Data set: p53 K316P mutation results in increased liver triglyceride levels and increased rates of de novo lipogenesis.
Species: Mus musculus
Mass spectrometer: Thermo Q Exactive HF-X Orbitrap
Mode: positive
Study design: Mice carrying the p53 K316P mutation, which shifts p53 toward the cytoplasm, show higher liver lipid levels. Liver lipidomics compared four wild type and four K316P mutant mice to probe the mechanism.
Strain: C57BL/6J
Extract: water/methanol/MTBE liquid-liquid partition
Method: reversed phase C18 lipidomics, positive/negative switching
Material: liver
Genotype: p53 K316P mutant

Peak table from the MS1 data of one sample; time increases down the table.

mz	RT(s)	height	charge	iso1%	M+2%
679.567	890	6.0e6	-	-	-
1024.927	890	4.2e6	1	66	-
1124.980	890	3.5e6	1	91	-
927.742	890	2.7e6	-	-	-
846.755	891	1.2e7	-	-	-
643.567	891	1.1e7	1	35	-
645.583	891	8.8e6	1	39	-
563.504	891	8.1e6	1	45	-
975.778	891	6.8e6	1	54	-
623.503	891	6.2e6	-	-	-
1754.544	891	5.6e6	1	125	75
615.536	891	5.5e6	1	46	-
597.489	891	4.4e6	-	-	-
967.852	891	4.0e6	-	-	-
1184.842	891	4.0e6	-	-	-
1750.586	891	3.6e6	-	-	-
1038.945	891	3.3e6	-	-	-
1700.245	891	2.5e6	-	-	-
1099.966	891	2.5e6	-	-	-
563.540	893	2.5e7	1	50	-
870.756	893	2.4e7	1	49	-
869.757	893	1.9e7	-	-	-
860.813	893	1.8e7	1	55	-
587.540	893	1.6e7	1	42	-
589.520	893	1.2e7	1	46	-
911.747	893	1.1e7	1	61	40
968.865	893	9.7e6	1	63	-
865.763	893	9.2e6	1	59	-
937.764	893	5.2e6	1	80	-
843.780	893	4.7e6	1	62	-
1781.565	893	4.4e6	-	-	-
535.509	893	3.4e6	-	-	-
1765.528	893	3.2e6	-	-	-
547.473	893	2.9e6	-	-	-
1086.796	893	2.4e6	-	-	-
1449.980	893	2.4e6	-	-	-
759.574	893	2.1e6	-	-	-
653.551	894	2.5e7	1	47	-
838.787	894	2.2e7	1	63	16
561.525	894	2.1e7	1	37	-
